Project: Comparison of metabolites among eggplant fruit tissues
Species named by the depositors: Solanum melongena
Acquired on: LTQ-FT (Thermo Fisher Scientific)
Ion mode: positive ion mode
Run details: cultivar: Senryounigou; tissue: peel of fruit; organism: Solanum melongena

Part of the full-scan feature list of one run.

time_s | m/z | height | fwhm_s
219 | 1101.496 | 2.4e2 | 35
222 | 378.016 | 1.0e3 | 63
222 | 1148.763 | 8.2e2 | 148
222 | 266.234 | 6.0e2 | 48
222 | 1120.820 | 3.5e2 | 16
222 | 1146.626 | 2.6e2 | 25
226 | 188.018 | 3.9e2 | 63
226 | 405.208 | 3.2e2 | 53
229 | 1147.720 | 4.5e2 | 113
229 | 1162.753 | 4.4e2 | 25
229 | 755.064 | 3.7e2 | 25
229 | 551.869 | 2.9e2 | 35
229 | 551.833 | 2.6e2 | 35
229 | 304.629 | 2.4e2 | 25
229 | 1139.567 | 2.2e2 | 13
232 | 198.185 | 6.5e2 | 57
235 | 609.295 | 2.3e3 | 193
235 | 1147.760 | 2.1e3 | 180
235 | 324.207 | 7.8e2 | 116
235 | 609.242 | 7.5e2 | 151
235 | 1120.691 | 4.6e2 | 25
238 | 1139.615 | 2.9e2 | 13
238 | 309.998 | 2.7e2 | 16
241 | 1102.828 | 4.9e2 | 19
241 | 379.033 | 3.0e2 | 35
244 | 541.282 | 7.3e2 | 45
244 | 378.007 | 3.4e2 | 35
244 | 267.236 | 3.1e2 | 28
248 | 392.288 | 7.9e2 | 119
248 | 551.363 | 4.6e2 | 44
248 | 469.324 | 2.0e2 | 29
251 | 304.638 | 7.5e2 | 174
251 | 812.420 | 5.4e2 | 41
251 | 551.339 | 3.6e2 | 16
251 | 266.224 | 3.3e2 | 28
251 | 559.362 | 2.7e2 | 19
254 | 1118.641 | 8.7e2 | 88
254 | 1146.717 | 5.9e2 | 41
254 | 224.186 | 5.7e2 | 31
254 | 379.045 | 4.4e2 | 57
254 | 1103.789 | 4.1e2 | 19
254 | 810.811 | 3.9e2 | 48
254 | 550.829 | 3.1e2 | 32
257 | 436.343 | 1.3e3 | 112
257 | 1101.823 | 5.8e2 | 76
257 | 380.026 | 5.4e2 | 44
257 | 188.017 | 5.0e2 | 94
257 | 1103.751 | 4.1e2 | 73
257 | 235.186 | 3.9e2 | 48
257 | 380.012 | 3.6e2 | 32
257 | 810.531 | 2.7e2 | 26
257 | 405.211 | 2.3e2 | 57
260 | 266.228 | 2.8e2 | 44
263 | 236.184 | 8.0e2 | 51
263 | 612.209 | 5.9e2 | 22
263 | 818.915 | 4.0e2 | 26
267 | 304.641 | 6.9e2 | 34
267 | 380.025 | 4.5e2 | 137
267 | 1121.729 | 4.5e2 | 35
270 | 552.355 | 7.3e2 | 38
270 | 198.185 | 5.9e2 | 35
270 | 405.203 | 5.2e2 | 51
270 | 570.327 | 4.3e2 | 22
270 | 381.026 | 3.5e2 | 22
273 | 376.019 | 9.5e2 | 27
273 | 1139.615 | 2.3e2 | 16
276 | 436.342 | 1.0e3 | 15
285 | 378.016 | 1.0e3 | 21
290 | 378.036 | 3.9e3 | 17
290 | 562.315 | 2.8e3 | 14
290 | 562.351 | 1.7e3 | 18
292 | 423.954 | 4.0e3 | 17
292 | 242.000 | 3.4e3 | 19
292 | 265.008 | 2.5e3 | 19
292 | 265.021 | 1.6e3 | 19
294 | 265.010 | 3.7e3 | 17
294 | 192.057 | 2.4e3 | 17
296 | 425.952 | 3.7e3 | 12
296 | 265.018 | 3.2e3 | 22
296 | 197.037 | 2.2e3 | 15
296 | 192.060 | 2.2e3 | 18
300 | 267.013 | 3.1e3 | 17
302 | 265.012 | 2.4e3 | 24
307 | 547.935 | 2.1e3 | 16
310 | 609.295 | 2.2e3 | 19
310 | 1212.779 | 1.6e3 | 11
310 | 1101.780 | 8.0e2 | 12
310 | 562.348 | 4.8e2 | 12
313 | 610.285 | 3.8e3 | 17
313 | 666.246 | 3.6e3 | 12
313 | 1118.728 | 2.0e3 | 12
313 | 810.441 | 1.3e3 | 12
313 | 609.267 | 1.2e3 | 12
313 | 376.044 | 1.0e3 | 20
313 | 810.371 | 1.0e3 | 15
313 | 235.183 | 9.1e2 | 15
313 | 609.229 | 8.6e2 | 12
313 | 1101.616 | 7.5e2 | 15
313 | 377.041 | 6.9e2 | 15
316 | 378.025 | 1.1e3 | 15
316 | 376.028 | 1.1e3 | 18
316 | 304.634 | 8.5e2 | 12
316 | 378.046 | 6.7e2 | 15
319 | 235.181 | 4.0e3 | 22
319 | 1101.750 | 6.9e2 | 15
324 | 429.241 | 2.2e3 | 13
327 | 710.623 | 2.3e3 | 12
329 | 287.162 | 2.9e3 | 17
329 | 1046.499 | 2.6e3 | 11
329 | 542.746 | 1.2e3 | 11
332 | 1048.499 | 3.6e3 | 9
332 | 710.673 | 2.8e3 | 12
332 | 710.703 | 2.0e3 | 11
332 | 374.818 | 1.1e3 | 14
334 | 714.650 | 2.5e3 | 9
334 | 458.756 | 2.3e3 | 14
334 | 630.689 | 2.2e3 | 12
334 | 208.884 | 2.0e3 | 16
334 | 626.665 | 1.9e3 | 13
334 | 374.803 | 1.7e3 | 11
334 | 374.799 | 1.5e3 | 16
334 | 626.711 | 1.4e3 | 14
334 | 290.835 | 8.6e2 | 12
336 | 290.853 | 2.5e3 | 18
336 | 542.737 | 1.9e3 | 14
336 | 1139.785 | 1.4e3 | 26
338 | 168.930 | 3.4e3 | 16
338 | 290.843 | 2.2e3 | 18
338 | 206.883 | 1.6e3 | 13
338 | 290.841 | 1.6e3 | 16
345 | 1140.573 | 2.4e3 | 26
345 | 1140.748 | 1.8e3 | 9
345 | 1142.664 | 1.7e3 | 18
354 | 147.074 | 2.9e3 | 9
365 | 258.105 | 4.1e3 | 9
365 | 284.134 | 1.7e3 | 9
367 | 446.187 | 3.7e3 | 13
370 | 325.123 | 4.1e3 | 18
370 | 522.203 | 2.5e3 | 11
372 | 543.132 | 4.1e3 | 11
372 | 885.249 | 3.3e3 | 11
372 | 162.556 | 2.8e3 | 6
372 | 162.552 | 1.9e3 | 8
372 | 219.027 | 1.3e3 | 13
372 | 381.061 | 9.2e2 | 22
374 | 326.102 | 2.0e3 | 8
374 | 864.320 | 1.9e3 | 8
374 | 162.558 | 1.5e3 | 6
374 | 325.087 | 1.1e3 | 6
374 | 378.017 | 7.1e2 | 39
376 | 219.027 | 2.7e3 | 13
376 | 610.284 | 2.2e3 | 28
376 | 383.077 | 1.5e3 | 11
383 | 1139.702 | 1.1e3 | 14
383 | 190.539 | 8.6e2 | 14
383 | 1139.741 | 8.1e2 | 12
385 | 190.538 | 1.7e3 | 23
385 | 376.048 | 6.7e2 | 28
387 | 446.187 | 3.8e3 | 9
387 | 723.161 | 2.8e3 | 12
387 | 381.073 | 2.6e3 | 14
387 | 723.233 | 2.5e3 | 12
387 | 360.141 | 2.4e3 | 14
387 | 343.123 | 2.3e3 | 15
387 | 360.160 | 2.2e3 | 14
387 | 381.060 | 1.9e3 | 14
387 | 702.300 | 1.5e3 | 19
387 | 381.094 | 1.5e3 | 14
387 | 360.132 | 1.5e3 | 19
387 | 190.540 | 9.7e2 | 12
390 | 543.133 | 3.1e3 | 7
390 | 360.155 | 2.6e3 | 17
390 | 190.537 | 1.7e3 | 12
390 | 723.126 | 1.6e3 | 14
390 | 1139.614 | 1.3e3 | 19
390 | 264.068 | 1.0e3 | 20
390 | 380.038 | 5.1e2 | 22
392 | 235.180 | 4.0e3 | 19
392 | 381.065 | 2.2e3 | 17
392 | 360.144 | 1.7e3 | 12
392 | 360.137 | 1.7e3 | 14
392 | 264.074 | 1.5e3 | 12
392 | 378.021 | 9.4e2 | 28
392 | 235.177 | 8.9e2 | 23
392 | 378.045 | 7.6e2 | 30
392 | 235.173 | 7.5e2 | 21
395 | 264.067 | 1.3e3 | 10
395 | 609.227 | 8.5e2 | 19
405 | 404.108 | 1.8e3 | 14
405 | 810.462 | 7.6e2 | 18
408 | 376.019 | 6.2e2 | 30
413 | 1494.482 | 1.8e3 | 25
413 | 1102.581 | 1.8e3 | 11
413 | 607.185 | 1.6e3 | 16
413 | 645.155 | 1.5e3 | 18
413 | 1102.619 | 1.4e3 | 36
416 | 659.161 | 2.9e3 | 10
416 | 810.395 | 1.4e3 | 71
418 | 378.040 | 1.9e3 | 45
418 | 377.041 | 9.6e2 | 66
424 | 1140.570 | 7.7e2 | 89
427 | 245.077 | 1.8e3 | 15
427 | 235.175 | 6.7e2 | 81
430 | 284.099 | 2.5e3 | 22
430 | 381.080 | 8.1e2 | 37
433 | 378.045 | 1.3e3 | 53
435 | 906.430 | 1.8e3 | 17
435 | 378.016 | 1.3e3 | 46
435 | 376.019 | 1.2e3 | 23
435 | 1104.701 | 6.5e2 | 25
438 | 609.267 | 1.4e3 | 386
438 | 230.992 | 9.0e2 | 11
438 | 376.032 | 8.1e2 | 121
438 | 198.185 | 8.0e2 | 25
438 | 284.093 | 5.6e2 | 25
441 | 230.990 | 3.4e3 | 22
441 | 376.028 | 2.0e3 | 158
441 | 1102.787 | 1.3e3 | 49
441 | 810.963 | 1.2e3 | 193
441 | 1102.748 | 1.1e3 | 52
441 | 460.973 | 1.0e3 | 17
441 | 266.232 | 6.7e2 | 50
441 | 360.150 | 5.5e2 | 23
441 | 380.047 | 4.6e2 | 26
444 | 249.206 | 1.2e3 | 47
444 | 235.177 | 1.1e3 | 44
444 | 1123.677 | 6.9e2 | 26
444 | 380.023 | 6.3e2 | 64
444 | 1102.538 | 5.3e2 | 44
447 | 811.920 | 1.6e3 | 50
447 | 1118.814 | 1.1e3 | 34
447 | 626.280 | 8.6e2 | 53
447 | 380.042 | 7.2e2 | 17
447 | 376.053 | 5.9e2 | 11
447 | 1119.647 | 5.5e2 | 37
447 | 379.046 | 4.8e2 | 23
447 | 1139.473 | 4.2e2 | 26
449 | 376.019 | 1.2e3 | 35
449 | 376.024 | 9.9e2 | 83
449 | 1101.577 | 8.3e2 | 37
449 | 610.233 | 6.9e2 | 47
449 | 1119.774 | 6.4e2 | 17
449 | 287.161 | 5.7e2 | 34
449 | 609.321 | 5.6e2 | 56
452 | 1140.618 | 1.3e3 | 89
455 | 1139.743 | 1.6e3 | 56
455 | 1139.701 | 1.6e3 | 104
455 | 1139.566 | 1.1e3 | 92
455 | 811.465 | 6.0e2 | 196
455 | 1103.791 | 4.9e2 | 27
458 | 381.036 | 8.3e2 | 86
458 | 1102.642 | 4.4e2 | 15
461 | 429.239 | 7.9e2 | 44
461 | 391.295 | 4.7e2 | 39
461 | 235.186 | 4.4e2 | 55
464 | 1139.615 | 1.8e3 | 105
464 | 469.354 | 8.5e2 | 24
464 | 810.895 | 7.8e2 | 75
464 | 294.264 | 7.2e2 | 105
464 | 1147.762 | 6.5e2 | 64
464 | 405.197 | 6.4e2 | 42
464 | 188.018 | 3.0e2 | 30
467 | 379.039 | 1.6e3 | 59
467 | 551.854 | 1.1e3 | 58
467 | 1142.663 | 9.5e2 | 61
467 | 611.287 | 8.4e2 | 49
467 | 235.173 | 7.4e2 | 46
467 | 405.448 | 6.0e2 | 24
467 | 405.203 | 5.1e2 | 21
467 | 376.012 | 4.3e2 | 18
467 | 391.277 | 4.1e2 | 33
467 | 1140.791 | 3.9e2 | 21
470 | 236.185 | 5.6e2 | 27
470 | 1123.702 | 4.9e2 | 33
473 | 198.185 | 7.2e2 | 24
473 | 551.330 | 4.1e2 | 21
473 | 811.947 | 3.5e2 | 64
476 | 625.292 | 4.9e2 | 28
476 | 304.648 | 4.2e2 | 46
479 | 540.947 | 1.3e3 | 85
479 | 376.019 | 9.8e2 | 15
479 | 1118.774 | 7.6e2 | 15
482 | 1118.637 | 5.8e2 | 75
492 | 540.613 | 1.2e3 | 64
492 | 1141.620 | 4.5e2 | 31
495 | 380.027 | 3.5e2 | 25
495 | 379.031 | 3.1e2 | 28
501 | 611.288 | 6.1e2 | 52
501 | 810.986 | 4.3e2 | 205
504 | 198.186 | 4.7e2 | 22
504 | 308.001 | 4.0e2 | 49
507 | 304.643 | 3.8e2 | 28
510 | 1119.781 | 6.3e2 | 61
510 | 811.330 | 3.7e2 | 15
513 | 378.016 | 1.1e3 | 18
513 | 1102.581 | 5.4e2 | 92
513 | 266.232 | 4.8e2 | 181
516 | 235.181 | 4.0e3 | 12
516 | 376.019 | 9.2e2 | 24
516 | 469.354 | 7.3e2 | 37
516 | 1119.558 | 3.9e2 | 18
516 | 405.454 | 3.7e2 | 65
522 | 378.016 | 7.0e2 | 12
522 | 610.272 | 3.9e2 | 19
522 | 391.263 | 2.9e2 | 94
522 | 379.044 | 2.1e2 | 12
525 | 188.016 | 4.1e2 | 60
532 | 377.041 | 6.8e2 | 31
532 | 182.080 | 3.2e2 | 37
535 | 294.265 | 4.6e2 | 22
535 | 810.308 | 3.1e2 | 54
538 | 376.019 | 8.7e2 | 31
538 | 1118.633 | 5.3e2 | 19
538 | 811.329 | 5.0e2 | 19
538 | 550.840 | 3.8e2 | 28
538 | 405.209 | 3.1e2 | 34
541 | 540.613 | 1.2e3 | 48
541 | 182.081 | 6.6e2 | 28
541 | 528.367 | 4.1e2 | 22
541 | 236.179 | 2.7e2 | 46
541 | 1141.751 | 2.2e2 | 35
544 | 198.185 | 7.0e2 | 46
544 | 811.877 | 3.0e2 | 22
544 | 1118.598 | 3.0e2 | 29
547 | 1123.675 | 6.8e2 | 51
547 | 810.896 | 6.6e2 | 66
547 | 182.082 | 2.7e2 | 25
550 | 249.206 | 8.5e2 | 74
553 | 377.044 | 3.4e2 | 32
557 | 528.368 | 4.4e2 | 16
563 | 391.273 | 3.9e2 | 89
563 | 1123.696 | 3.7e2 | 39
563 | 1139.479 | 3.1e2 | 38
566 | 810.502 | 2.6e2 | 26
569 | 379.030 | 2.6e2 | 16
573 | 376.032 | 6.1e2 | 104
573 | 811.395 | 4.7e2 | 66
573 | 377.031 | 2.9e2 | 26
573 | 1139.521 | 2.7e2 | 32
579 | 1141.616 | 2.3e2 | 16
582 | 811.877 | 2.0e2 | 16
586 | 1102.830 | 4.1e2 | 69
589 | 469.354 | 8.0e2 | 38
592 | 379.030 | 3.5e2 | 25
592 | 249.198 | 2.9e2 | 16
595 | 551.854 | 1.4e3 | 94
598 | 391.288 | 1.6e3 | 22
598 | 1118.774 | 9.0e2 | 125
598 | 376.019 | 8.9e2 | 50
598 | 198.186 | 5.5e2 | 37
598 | 551.331 | 5.1e2 | 54
598 | 378.050 | 4.7e2 | 119
598 | 188.018 | 4.1e2 | 37
598 | 1103.675 | 3.3e2 | 31
607 | 236.184 | 9.0e2 | 31
607 | 308.001 | 4.9e2 | 34
607 | 470.357 | 4.8e2 | 53
607 | 235.186 | 4.6e2 | 47
607 | 382.029 | 4.6e2 | 72
607 | 379.046 | 2.8e2 | 34
607 | 1101.501 | 1.9e2 | 19
610 | 551.342 | 3.5e2 | 47
617 | 1119.559 | 2.6e2 | 19
620 | 198.185 | 5.3e2 | 81
623 | 376.019 | 8.0e2 | 19
623 | 1118.856 | 3.0e2 | 69
626 | 392.288 | 5.4e2 | 50
626 | 1102.827 | 4.9e2 | 19
626 | 1139.522 | 3.4e2 | 41
629 | 378.016 | 9.1e2 | 38
629 | 436.342 | 8.1e2 | 94
632 | 379.038 | 1.3e3 | 125
632 | 1103.790 | 4.4e2 | 59
635 | 469.362 | 2.1e2 | 22
639 | 377.031 | 3.0e2 | 44
639 | 1146.806 | 2.8e2 | 31
639 | 378.010 | 2.1e2 | 22
648 | 552.355 | 8.3e2 | 53
648 | 1148.767 | 5.8e2 | 31
648 | 1119.858 | 3.4e2 | 28
651 | 405.448 | 5.7e2 | 166
651 | 641.271 | 4.7e2 | 22
651 | 1139.787 | 3.3e2 | 31
651 | 625.260 | 3.2e2 | 40
651 | 551.340 | 2.8e2 | 34
654 | 810.896 | 8.4e2 | 53
654 | 391.274 | 5.0e2 | 100
654 | 551.331 | 4.2e2 | 52
654 | 1141.615 | 3.1e2 | 22
657 | 198.186 | 4.8e2 | 49
657 | 1146.715 | 4.1e2 | 25
657 | 379.031 | 3.7e2 | 53
657 | 380.048 | 3.1e2 | 19
660 | 236.184 | 7.3e2 | 76
663 | 249.206 | 9.0e2 | 140
663 | 405.453 | 3.6e2 | 40
666 | 324.207 | 9.9e2 | 228
666 | 810.827 | 8.2e2 | 129
666 | 811.352 | 4.4e2 | 43
670 | 1146.758 | 2.2e3 | 88
